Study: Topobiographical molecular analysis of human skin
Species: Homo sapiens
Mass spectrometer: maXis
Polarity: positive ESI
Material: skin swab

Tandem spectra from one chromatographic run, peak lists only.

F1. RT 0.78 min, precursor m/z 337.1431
<peaks>
129.035 15.3
129.101 29.7
138.057 11.4
139.150 11.4
155.080 18.8
175.122 18.3
189.123 18.8
197.092 20.8
222.056 16.8
224.016 11.9
226.156 35.6
227.102 11.9
249.165 74.3
254.161 12.9
255.144 18.3
272.173 100.0
273.179 20.8
280.130 15.8
282.163 13.9
287.255 15.8
293.047 12.4
305.939 11.9
</peaks>

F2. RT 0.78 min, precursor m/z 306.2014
<peaks>
88.100 8.2
102.053 8.2
103.062 12.2
107.057 11.8
120.083 8.6
129.066 15.8
132.101 50.0
147.077 77.6
148.075 13.5
155.128 11.8
174.134 11.5
175.071 100.0
176.076 18.8
201.122 17.4
219.132 84.2
220.132 19.4
241.122 13.2
258.142 9.5
265.086 8.6
270.147 10.9
288.157 19.1
289.160 15.8
</peaks>

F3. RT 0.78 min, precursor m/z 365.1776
<peaks>
91.056 56.1
114.102 51.2
120.080 61.0
129.101 58.6
132.105 63.4
136.078 78.1
155.036 56.1
182.072 53.7
187.154 51.2
209.058 68.3
215.965 53.7
220.055 61.0
233.077 53.7
243.098 100.0
250.085 61.0
259.088 58.6
262.118 61.0
299.109 58.6
299.206 70.7
356.235 63.4
357.230 65.8
357.727 65.8
</peaks>

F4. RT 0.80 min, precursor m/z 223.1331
<peaks>
102.049 3.8
103.053 12.1
104.059 4.3
109.099 4.0
111.081 3.8
112.042 4.3
118.062 4.2
120.081 100.0
121.084 10.1
125.064 4.0
131.058 5.4
149.980 4.5
157.083 4.2
166.087 4.5
167.103 4.9
177.099 4.2
202.012 4.7
203.070 4.0
204.077 4.9
207.076 4.0
215.113 4.2
221.035 6.2
</peaks>

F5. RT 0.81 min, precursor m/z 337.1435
<peaks>
96.074 16.2
111.043 15.4
112.087 19.1
129.103 16.2
137.024 16.2
151.098 16.9
184.044 16.9
189.046 16.9
190.032 18.4
223.067 21.3
226.158 56.6
226.202 16.2
239.090 16.2
248.978 16.2
249.164 100.0
249.984 20.6
250.787 17.7
272.171 91.2
272.209 19.1
282.166 16.9
286.074 16.9
318.183 19.9
</peaks>

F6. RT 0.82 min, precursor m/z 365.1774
<peaks>
103.074 62.5
120.081 57.5
137.019 65.0
154.959 55.0
157.080 57.5
203.098 62.5
214.172 52.5
223.145 55.0
227.016 55.0
232.080 60.0
239.029 62.5
243.096 100.0
252.136 50.0
267.144 55.0
306.071 55.0
315.846 67.5
320.834 80.0
341.180 60.0
346.163 55.0
347.070 55.0
349.140 70.0
363.248 70.0
</peaks>

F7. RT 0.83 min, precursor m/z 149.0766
<peaks>
91.054 9.9
92.049 10.4
100.992 13.0
102.055 14.1
105.033 100.0
107.083 14.1
115.038 11.5
117.051 13.0
123.079 11.5
125.035 13.0
132.003 17.7
133.011 11.5
133.087 13.5
146.962 12.0
147.047 10.9
147.116 14.1
</peaks>

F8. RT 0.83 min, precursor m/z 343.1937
<peaks>
103.062 6.0
105.033 35.7
106.038 7.4
109.101 5.5
137.032 7.1
152.033 6.5
163.076 100.0
164.077 19.6
185.160 6.8
205.021 6.8
213.157 6.5
237.130 6.3
256.006 9.3
272.120 6.3
272.156 6.3
282.179 6.3
299.088 5.7
304.671 6.0
305.018 6.3
327.082 6.0
340.691 6.5
341.202 6.8
</peaks>

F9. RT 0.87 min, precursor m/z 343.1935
<peaks>
81.103 5.6
105.033 35.9
106.036 13.0
108.044 6.5
113.068 6.5
140.007 6.5
163.074 100.0
164.079 10.2
165.079 6.5
176.125 6.5
179.069 7.6
188.096 9.0
197.105 6.8
206.042 5.9
233.081 6.2
244.028 6.2
269.163 7.1
286.127 7.9
312.192 9.0
318.179 7.1
327.093 6.2
338.105 7.1
</peaks>

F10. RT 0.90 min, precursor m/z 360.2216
<peaks>
82.031 3.1
102.090 3.1
105.034 26.5
163.075 100.0
164.079 11.1
165.074 3.2
181.054 3.1
182.077 3.4
199.185 3.2
225.115 3.2
227.088 3.1
228.119 3.1
318.207 3.1
335.216 3.1
</peaks>

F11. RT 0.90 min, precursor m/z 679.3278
<peaks>
149.056 5.0
239.093 5.2
243.134 5.2
246.104 5.9
263.065 5.5
265.966 6.2
300.117 5.5
308.958 5.0
320.923 5.0
337.104 32.0
337.155 4.7
338.107 12.8
339.113 5.7
345.191 6.6
365.135 100.0
366.137 26.5
369.089 4.7
506.132 5.5
521.061 5.2
522.641 5.2
535.074 6.9
677.816 5.2
</peaks>

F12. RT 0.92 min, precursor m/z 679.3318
<peaks>
105.034 5.5
115.051 5.0
164.084 5.0
206.087 7.2
208.159 5.5
264.050 6.7
270.129 5.2
284.093 5.2
286.938 5.2
295.140 5.7
319.098 5.7
320.054 5.7
337.104 47.6
338.104 5.7
365.135 100.0
366.139 14.7
393.314 6.2
435.223 6.0
443.052 6.2
549.123 5.2
594.240 6.2
675.979 5.5
</peaks>

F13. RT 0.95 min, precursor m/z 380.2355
<peaks>
95.059 23.4
110.071 92.6
111.057 24.5
127.073 24.5
129.100 22.3
151.075 25.5
156.076 100.0
160.989 21.3
165.992 21.3
185.989 22.3
188.074 23.4
197.133 21.3
249.102 24.5
258.103 25.5
267.866 22.3
279.134 23.4
300.159 23.4
311.192 22.3
319.980 28.7
321.208 22.3
324.076 24.5
378.202 25.5
</peaks>

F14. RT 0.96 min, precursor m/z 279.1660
<peaks>
91.053 5.5
107.049 7.3
108.048 3.3
114.053 5.4
115.056 5.6
116.071 100.0
117.072 7.7
118.066 3.3
119.048 15.1
121.061 7.6
130.051 3.3
135.823 3.3
136.016 3.4
136.075 95.4
137.080 15.1
143.118 3.4
147.046 8.2
149.027 3.3
161.065 4.2
220.054 3.4
234.111 4.2
262.105 7.6
</peaks>

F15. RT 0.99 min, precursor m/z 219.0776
<peaks>
105.032 31.8
110.067 31.8
113.099 33.0
117.058 27.1
129.967 25.9
134.066 29.4
143.072 47.1
145.075 100.0
147.116 29.4
148.092 25.9
159.075 27.1
160.082 27.1
163.072 28.2
167.070 45.9
172.085 25.9
172.140 27.1
174.103 65.9
178.062 31.8
185.080 40.0
191.057 28.2
201.112 40.0
203.127 25.9
</peaks>

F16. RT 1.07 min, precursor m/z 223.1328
<peaks>
97.987 5.4
98.072 5.4
103.054 34.5
120.081 100.0
139.965 5.2
141.052 5.2
142.961 5.4
143.054 6.9
146.059 5.7
149.062 9.2
166.086 97.4
167.088 16.8
173.986 7.1
175.121 5.7
176.083 5.9
177.101 49.6
178.106 6.4
205.093 5.2
206.081 7.3
208.139 5.9
220.087 5.4
221.082 6.1
</peaks>

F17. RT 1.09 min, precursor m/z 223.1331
<peaks>
95.086 4.0
103.053 10.3
120.081 79.0
121.084 11.2
121.102 7.9
144.067 4.6
155.068 4.2
159.968 6.0
166.005 4.8
166.087 100.0
167.089 11.7
171.067 4.2
177.101 23.8
178.109 6.4
182.002 4.9
203.020 7.0
206.079 7.7
207.027 4.2
207.088 4.2
207.145 4.6
221.076 6.6
221.191 4.2
</peaks>

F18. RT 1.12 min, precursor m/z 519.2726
<peaks>
118.065 17.7
132.082 7.1
144.081 14.2
146.060 44.1
147.063 7.4
159.092 8.0
170.058 4.5
188.070 80.0
189.073 8.2
205.097 100.0
206.100 14.9
337.104 4.9
</peaks>

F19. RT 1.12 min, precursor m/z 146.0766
<peaks>
91.055 14.8
92.063 6.8
112.958 5.4
115.052 11.0
116.059 9.4
117.057 27.2
118.019 4.7
118.065 92.7
119.070 20.4
129.058 5.6
142.067 5.4
142.938 4.4
143.074 10.3
144.046 9.6
144.080 100.0
</peaks>

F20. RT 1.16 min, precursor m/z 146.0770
<peaks>
89.036 11.8
91.055 13.6
92.057 7.9
105.033 11.1
115.053 12.2
116.062 4.7
117.058 27.6
118.065 100.0
119.071 19.0
120.072 6.8
122.023 9.0
127.055 6.8
129.064 10.0
130.013 8.6
143.070 9.3
144.044 7.5
144.082 69.9
144.112 9.3
</peaks>

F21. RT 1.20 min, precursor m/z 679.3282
<peaks>
105.031 7.3
198.954 6.9
267.177 7.3
277.022 6.0
337.104 34.4
338.114 6.6
338.153 7.9
355.200 8.2
365.037 6.9
365.135 100.0
366.085 6.0
366.142 46.4
367.134 15.5
376.090 7.3
417.090 6.0
441.058 7.9
448.055 7.3
450.212 6.6
469.203 6.6
499.120 6.6
507.121 10.7
573.619 6.9
</peaks>

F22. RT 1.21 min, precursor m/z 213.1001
<peaks>
105.034 17.2
107.052 10.0
110.036 28.2
111.041 8.5
125.060 46.1
126.061 17.2
135.044 32.9
137.060 12.5
149.059 43.9
150.064 16.9
151.039 100.0
153.034 8.5
153.053 19.8
163.038 11.6
165.055 41.1
167.069 56.7
168.071 9.4
173.172 8.5
177.052 29.8
195.064 33.2
195.097 8.8
196.068 10.0
</peaks>

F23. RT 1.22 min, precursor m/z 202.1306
<peaks>
91.056 3.4
115.054 27.4
116.049 4.1
117.058 11.5
118.065 17.9
128.053 4.0
130.065 5.6
132.082 9.0
141.058 4.4
142.063 6.5
143.074 10.6
144.079 6.5
146.060 38.7
149.010 3.5
159.092 4.1
167.071 3.8
170.058 4.2
177.113 3.0
187.981 4.4
188.071 100.0
</peaks>

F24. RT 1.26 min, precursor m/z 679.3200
<peaks>
146.060 5.6
151.959 5.6
179.037 5.6
198.094 6.1
207.036 5.9
220.043 6.1
250.975 5.9
261.143 5.6
303.097 5.9
335.351 8.2
336.214 5.6
337.104 56.9
337.142 7.4
338.111 14.1
365.137 100.0
366.137 24.7
369.104 6.1
425.177 6.4
460.109 5.6
489.057 6.4
493.601 7.4
502.092 5.6
</peaks>

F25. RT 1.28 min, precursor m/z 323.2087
<peaks>
102.045 6.0
103.054 9.9
113.074 5.3
115.087 9.0
120.078 22.1
149.055 5.3
159.092 6.7
162.012 6.2
166.085 20.7
170.050 5.5
193.089 5.7
243.109 9.2
244.119 6.0
259.101 6.2
260.140 9.0
263.142 7.1
270.146 6.2
289.118 17.2
303.329 5.7
305.195 5.5
306.144 100.0
307.144 29.2
</peaks>

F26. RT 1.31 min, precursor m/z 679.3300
<peaks>
155.083 4.2
203.044 5.2
253.033 4.0
254.103 4.2
255.986 5.0
317.190 4.4
336.732 4.4
337.103 68.3
338.108 13.7
339.113 5.6
351.067 4.2
365.136 100.0
366.137 25.6
367.143 6.5
383.448 4.2
394.257 5.4
487.892 4.4
492.881 4.2
516.102 5.4
541.153 4.2
559.219 4.6
614.239 5.0
</peaks>

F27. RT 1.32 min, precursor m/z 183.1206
<peaks>
80.906 44.9
97.066 79.6
97.969 71.4
109.063 67.4
119.084 53.1
121.100 49.0
122.012 51.0
123.043 100.0
126.961 44.9
139.073 71.4
141.958 51.0
143.900 42.9
147.082 44.9
149.059 59.2
155.120 49.0
161.050 46.9
164.074 46.9
165.088 71.4
166.125 46.9
167.108 81.7
178.999 73.5
181.092 49.0
</peaks>

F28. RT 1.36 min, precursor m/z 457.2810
<peaks>
115.096 3.1
118.085 11.8
163.074 5.1
164.903 3.6
181.051 3.3
183.112 14.6
184.117 5.6
211.103 3.0
217.077 3.0
222.029 3.4
228.980 3.0
229.119 100.0
230.121 18.7
330.074 3.5
455.304 3.4
</peaks>

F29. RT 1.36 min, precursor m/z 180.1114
<peaks>
91.028 13.0
96.996 13.6
108.085 13.0
109.043 15.2
118.045 27.2
118.939 14.1
125.097 21.2
126.053 15.8
141.958 20.1
143.107 98.4
144.110 14.7
148.042 14.7
150.080 13.6
153.963 15.2
155.046 12.5
159.090 13.6
162.081 41.9
171.084 100.0
173.043 13.0
173.085 12.5
175.082 13.0
178.054 13.6
</peaks>

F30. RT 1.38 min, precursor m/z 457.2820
<peaks>
105.029 4.8
112.093 5.6
118.087 8.4
119.048 4.4
121.988 4.8
136.931 4.6
138.104 4.8
146.052 4.6
155.127 4.6
179.005 5.0
183.113 16.1
184.113 6.0
190.786 5.2
211.107 11.4
229.118 100.0
230.120 18.9
243.113 4.6
248.133 4.6
297.039 11.2
323.142 4.8
413.273 5.0
455.208 4.6
</peaks>

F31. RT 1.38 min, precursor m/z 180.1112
<peaks>
96.994 11.1
107.083 19.7
108.999 12.5
110.980 12.0
118.043 11.5
119.015 11.5
126.046 12.0
127.008 19.7
129.023 13.0
141.961 21.6
143.105 60.6
144.108 33.6
144.824 11.5
162.081 33.6
165.089 22.1
169.057 15.9
171.085 100.0
172.084 11.5
173.048 11.5
175.055 13.9
175.155 14.4
177.045 12.0
</peaks>

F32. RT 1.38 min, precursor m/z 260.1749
<peaks>
95.053 5.1
109.043 4.9
143.105 20.2
144.062 4.7
151.069 5.1
151.107 4.9
155.983 5.1
162.080 14.7
170.931 5.5
171.087 22.5
176.094 4.7
179.070 9.3
180.089 100.0
181.054 5.3
181.093 5.1
197.021 5.1
199.064 10.8
201.108 4.9
206.919 4.9
214.032 4.7
243.227 6.8
252.142 5.5
</peaks>

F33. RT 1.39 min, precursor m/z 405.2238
<peaks>
127.007 16.5
137.023 25.2
151.000 10.7
155.037 16.9
155.056 11.6
159.035 16.1
181.051 16.1
188.069 11.6
199.067 24.0
216.058 11.6
217.073 19.8
229.113 19.0
245.070 100.0
246.071 12.0
248.055 9.9
263.081 25.6
265.024 9.9
276.128 10.7
300.128 11.6
341.161 22.7
359.174 54.2
360.170 17.4
</peaks>

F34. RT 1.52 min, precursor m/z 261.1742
<peaks>
84.119 4.8
96.048 4.8
114.054 4.5
114.921 4.7
130.048 35.3
132.102 100.0
133.105 15.1
134.105 4.7
139.045 5.2
142.050 7.4
151.068 4.8
159.097 7.8
169.083 7.8
170.999 4.5
172.983 5.0
181.124 4.8
198.110 49.0
217.053 5.4
243.028 6.2
244.118 38.4
245.091 6.8
245.122 7.0
</peaks>

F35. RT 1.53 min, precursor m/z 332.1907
<peaks>
105.033 26.7
125.095 4.3
149.059 100.0
150.066 13.0
151.066 5.2
159.070 4.8
177.010 4.8
183.090 5.4
194.090 5.9
199.097 4.8
202.017 6.5
217.036 4.3
217.085 4.8
233.149 5.4
248.097 5.0
251.120 4.8
257.229 5.9
293.047 4.6
295.186 5.0
303.087 7.2
317.208 4.8
330.211 5.7
</peaks>

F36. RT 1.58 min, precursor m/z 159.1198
<peaks>
95.083 4.5
95.980 3.9
97.065 42.6
97.970 4.5
98.065 6.6
98.971 4.3
99.042 4.9
106.995 7.1
109.040 4.9
111.034 4.7
113.097 3.8
117.044 4.9
121.065 3.6
123.083 31.7
124.990 3.9
125.048 5.1
140.969 3.9
141.090 100.0
142.095 6.9
143.099 4.5
</peaks>

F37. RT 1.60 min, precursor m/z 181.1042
<peaks>
97.969 100.0
113.970 22.0
123.011 25.3
123.044 24.2
128.940 29.7
131.057 38.5
132.029 29.7
133.031 26.4
133.098 23.1
137.054 23.1
139.963 24.2
140.036 27.5
140.950 26.4
141.018 25.3
141.956 23.1
146.100 26.4
147.039 22.0
159.971 30.8
161.097 25.3
165.085 38.5
170.056 22.0
179.069 26.4
</peaks>

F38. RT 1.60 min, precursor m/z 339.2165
<peaks>
117.056 3.3
130.051 4.3
167.003 3.8
168.022 3.2
181.084 58.2
182.085 13.2
183.034 4.5
183.099 14.2
188.039 3.3
191.014 4.2
207.070 3.3
239.234 3.3
241.071 4.0
262.121 3.5
266.115 3.7
270.090 4.7
280.172 3.2
283.028 3.3
283.055 3.5
320.118 3.7
336.728 3.3
337.105 100.0
</peaks>

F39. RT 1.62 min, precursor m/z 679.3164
<peaks>
160.989 6.9
171.210 6.1
219.091 7.2
223.002 6.9
235.043 5.8
239.915 6.7
253.970 6.1
255.163 6.9
257.047 6.7
333.035 6.4
337.105 54.7
338.108 13.1
339.122 9.4
365.135 100.0
365.249 6.9
366.138 27.0
367.205 5.8
479.301 5.8
480.089 6.9
492.577 6.4
636.594 6.1
677.189 7.8
</peaks>

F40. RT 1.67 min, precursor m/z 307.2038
<peaks>
110.070 21.6
129.100 11.2
143.080 8.2
171.078 9.7
186.125 8.5
193.164 7.0
209.959 7.0
226.081 7.0
242.131 8.2
246.179 9.7
253.093 13.4
262.118 7.0
271.117 7.6
280.129 11.2
286.104 8.5
298.171 8.5
302.150 7.0
302.915 10.9
303.177 9.7
304.176 100.0
304.844 7.3
305.171 7.6
</peaks>

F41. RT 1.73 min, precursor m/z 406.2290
<peaks>
110.071 20.8
156.125 12.5
183.114 57.4
211.106 76.6
212.111 19.2
233.079 39.2
239.111 24.3
264.111 18.7
276.121 15.7
283.124 20.5
290.122 14.7
298.136 24.0
301.132 100.0
365.120 12.5
383.176 14.9
388.170 63.5
388.671 26.4
397.178 44.0
397.675 38.9
398.173 29.9
399.186 14.9
403.221 12.0
</peaks>

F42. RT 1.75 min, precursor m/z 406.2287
<peaks>
110.071 40.8
183.112 80.3
184.115 25.3
195.088 18.5
200.075 18.5
211.109 71.0
233.079 35.2
239.112 37.7
264.102 21.0
267.107 36.4
276.122 42.6
298.141 50.0
301.131 100.0
379.171 30.2
381.187 19.8
388.173 72.2
388.679 40.8
388.879 17.9
389.169 25.9
397.179 58.6
397.678 38.3
399.179 21.6
</peaks>

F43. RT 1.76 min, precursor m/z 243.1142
<peaks>
95.018 8.7
97.026 13.3
110.035 12.6
123.045 13.9
125.022 10.5
133.028 20.8
137.060 16.9
140.047 54.2
147.045 9.3
155.070 100.0
156.073 33.1
165.055 23.2
179.073 13.0
181.048 75.0
182.052 18.1
183.062 11.7
184.068 9.0
193.050 28.0
195.065 32.2
197.080 17.5
207.066 22.9
225.074 42.5
</peaks>

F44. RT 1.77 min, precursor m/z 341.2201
<peaks>
93.046 7.0
105.033 52.3
110.073 10.5
125.099 6.1
156.078 21.8
163.076 100.0
164.080 20.3
183.099 12.8
190.004 7.6
219.872 7.3
255.040 6.7
265.065 7.6
277.099 7.6
279.145 6.7
281.138 7.3
290.117 6.4
304.005 7.0
305.175 6.1
312.996 9.3
320.236 8.1
323.175 7.0
339.115 8.1
</peaks>

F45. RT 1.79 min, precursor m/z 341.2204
<peaks>
92.036 8.9
97.062 9.4
105.033 38.7
106.036 10.6
107.052 8.9
110.073 15.3
130.069 8.9
149.064 11.5
156.077 50.6
157.079 9.8
158.121 8.9
163.075 100.0
164.084 10.2
191.055 9.4
223.088 11.5
225.043 9.4
277.095 9.8
289.142 10.6
296.176 9.4
298.047 9.4
306.179 11.5
323.162 9.4
</peaks>

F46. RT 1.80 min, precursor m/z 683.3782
<peaks>
85.027 29.3
110.070 96.3
116.075 39.0
119.061 31.7
138.068 56.1
183.112 48.8
211.104 35.4
251.127 32.9
270.035 30.5
282.126 29.3
285.114 47.5
337.104 47.5
338.104 31.7
365.133 100.0
366.138 56.1
367.143 40.2
508.708 39.0
509.897 35.4
525.865 34.1
615.506 31.7
681.356 30.5
683.372 40.2
</peaks>

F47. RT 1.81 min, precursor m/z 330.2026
<peaks>
105.034 17.5
117.036 6.1
122.036 4.5
122.076 4.7
128.059 4.9
149.059 100.0
150.065 15.5
151.068 4.3
165.051 5.6
170.085 6.7
181.167 4.7
189.041 6.1
197.127 4.9
221.082 5.2
233.117 6.1
236.111 5.8
267.105 4.5
275.044 7.0
283.021 4.5
307.091 4.5
312.154 7.0
313.121 4.9
</peaks>

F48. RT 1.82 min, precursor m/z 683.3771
<peaks>
110.070 71.9
171.075 21.0
201.046 20.2
211.104 38.6
311.083 22.8
337.100 69.3
338.106 38.6
365.135 100.0
366.144 57.0
386.096 24.6
492.167 21.9
525.737 23.7
542.588 21.0
565.694 26.3
592.986 21.9
603.847 28.9
629.785 21.0
644.944 25.4
646.147 22.8
654.111 21.9
663.958 21.9
669.569 21.0
</peaks>

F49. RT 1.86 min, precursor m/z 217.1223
<peaks>
105.033 3.1
115.053 3.6
120.080 3.8
125.101 4.2
128.044 4.9
129.055 5.0
143.073 10.4
144.080 100.0
145.082 9.8
155.063 3.6
</peaks>

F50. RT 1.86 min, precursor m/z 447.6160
<peaks>
105.034 74.6
110.070 96.6
126.055 81.4
129.101 55.9
141.101 62.7
171.076 72.9
208.082 76.3
217.092 69.5
228.138 69.5
239.087 61.0
267.117 100.0
267.158 44.1
330.177 44.1
335.788 42.4
352.158 55.9
403.921 47.5
418.444 52.5
420.207 47.5
432.506 50.8
439.231 45.8
445.162 44.1
445.775 52.5
</peaks>

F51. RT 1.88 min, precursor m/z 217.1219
<peaks>
97.064 5.4
103.053 8.5
105.034 5.4
115.052 10.4
118.076 5.9
125.057 5.9
127.052 5.9
128.050 5.4
132.997 5.6
137.098 5.9
139.939 5.6
143.076 18.1
144.080 100.0
145.084 16.2
146.098 5.6
151.107 6.1
156.079 5.9
158.962 6.4
161.143 5.6
165.092 5.9
179.073 9.6
215.078 5.6
</peaks>

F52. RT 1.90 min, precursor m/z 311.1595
<peaks>
93.046 6.0
105.029 6.9
109.063 10.1
110.071 6.6
111.074 7.5
119.050 6.6
121.041 9.5
143.104 6.0
157.070 6.3
167.072 6.0
184.071 6.9
193.119 6.0
230.085 7.5
234.081 6.6
239.096 6.9
251.158 6.0
253.021 6.0
271.261 8.3
286.171 6.3
286.763 8.3
293.113 100.0
294.112 10.9
</peaks>

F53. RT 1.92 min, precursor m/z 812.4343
<peaks>
110.071 100.0
122.073 13.6
125.071 23.9
183.110 24.5
184.101 15.2
189.093 14.7
193.112 24.5
194.089 27.7
221.111 21.2
239.112 17.4
249.101 17.9
262.131 14.7
296.169 15.8
298.137 17.9
346.067 14.1
378.141 23.4
515.212 15.2
585.038 16.9
639.101 15.2
665.293 14.1
709.221 14.7
799.866 14.7
</peaks>

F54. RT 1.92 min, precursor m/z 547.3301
<peaks>
110.071 17.3
115.087 21.8
129.102 51.4
156.076 58.7
156.112 17.3
188.066 17.9
211.109 57.0
216.132 34.6
231.118 17.9
233.089 34.1
250.120 18.4
255.087 17.9
267.145 23.5
276.133 55.9
277.137 18.4
302.115 19.0
304.126 17.9
337.103 100.0
526.277 19.0
545.018 17.9
545.265 27.4
545.747 21.8
</peaks>

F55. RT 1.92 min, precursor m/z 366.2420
<peaks>
110.073 79.0
121.089 50.0
130.053 59.7
135.046 46.8
136.076 62.9
137.082 41.9
156.078 41.9
199.109 59.7
213.106 40.3
217.071 40.3
229.118 70.9
247.129 51.6
254.088 40.3
277.119 75.8
301.286 40.3
322.172 51.6
322.835 41.9
346.160 46.8
356.922 46.8
359.185 46.8
359.851 100.0
360.179 41.9
</peaks>

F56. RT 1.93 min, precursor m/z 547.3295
<peaks>
110.069 24.4
115.087 18.7
129.102 28.5
136.074 22.3
145.066 16.1
156.076 31.6
157.113 17.1
210.120 15.0
212.137 16.1
216.131 32.6
231.126 17.6
233.077 16.1
239.155 15.0
276.135 18.7
284.174 25.9
320.119 16.1
337.104 100.0
338.108 26.9
390.205 14.5
415.119 19.7
438.694 15.5
545.272 32.1
</peaks>

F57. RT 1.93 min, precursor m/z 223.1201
<peaks>
97.991 49.0
99.041 46.9
103.008 42.9
103.052 46.9
132.068 53.1
133.105 49.0
135.099 51.0
141.104 44.9
149.066 44.9
155.981 53.1
159.188 49.0
159.968 46.9
176.054 57.1
179.039 51.0
185.068 46.9
187.004 44.9
197.132 65.3
205.079 100.0
207.099 44.9
207.128 51.0
209.084 44.9
221.080 77.6
</peaks>

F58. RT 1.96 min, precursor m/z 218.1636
<peaks>
75.913 5.9
90.992 6.7
97.021 6.2
99.044 12.1
105.076 6.7
111.047 7.5
141.092 10.0
142.055 6.7
144.081 5.7
145.104 5.9
147.080 11.6
155.108 17.2
156.112 6.4
157.085 5.9
163.116 6.4
165.091 18.5
167.106 8.7
181.082 5.9
183.102 100.0
184.102 16.2
185.117 6.4
202.114 6.7
</peaks>

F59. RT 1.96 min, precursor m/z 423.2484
<peaks>
123.045 12.4
139.041 7.3
161.056 4.9
165.055 7.1
169.093 5.1
178.062 5.1
179.051 5.5
191.072 5.1
201.097 5.5
208.070 4.9
220.993 5.1
221.080 12.6
223.094 100.0
224.095 8.3
225.108 45.2
227.085 5.9
242.110 5.3
269.043 5.9
291.085 31.0
292.085 12.6
349.096 4.9
356.137 5.1
</peaks>

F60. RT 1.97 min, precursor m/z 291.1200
<peaks>
95.022 6.6
105.066 7.2
107.050 10.2
111.049 12.4
117.071 6.6
117.974 6.9
119.052 10.2
121.085 7.2
123.044 55.1
137.057 6.6
139.039 100.0
140.041 17.4
147.044 17.1
151.043 11.3
163.034 6.9
165.054 30.6
202.139 6.9
206.045 6.6
207.068 25.9
208.111 6.9
270.172 7.2
273.077 11.8
</peaks>

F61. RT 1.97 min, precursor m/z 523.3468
<peaks>
110.069 17.4
120.050 17.4
122.023 18.2
129.102 100.0
135.055 18.2
143.114 18.9
175.035 18.2
179.091 23.5
226.156 53.8
227.166 18.2
244.130 31.1
300.066 22.0
303.084 26.5
318.038 22.0
337.100 50.0
341.218 29.5
345.129 20.4
412.288 18.2
421.655 20.4
439.002 22.7
499.348 22.0
499.765 20.4
</peaks>

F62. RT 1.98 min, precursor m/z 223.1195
<peaks>
95.065 36.9
99.030 36.9
104.040 30.8
115.055 41.5
125.097 33.8
131.051 32.3
136.090 33.8
141.960 32.3
147.087 35.4
149.098 100.0
150.046 32.3
157.048 41.5
164.082 32.3
177.090 95.4
179.069 38.5
179.109 35.4
183.080 41.5
185.038 33.8
205.086 36.9
207.099 32.3
207.136 33.8
221.081 41.5
</peaks>

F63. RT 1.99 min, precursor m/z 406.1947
<peaks>
95.047 10.6
104.065 19.2
109.024 9.8
124.050 10.2
129.101 9.8
133.032 9.8
135.039 9.8
138.981 12.3
139.035 10.2
148.056 10.2
151.038 35.3
197.122 10.6
204.970 9.8
209.079 11.1
224.104 11.1
225.116 13.6
226.107 10.6
271.072 11.1
303.086 100.0
330.128 11.9
337.868 10.2
340.112 10.6
</peaks>
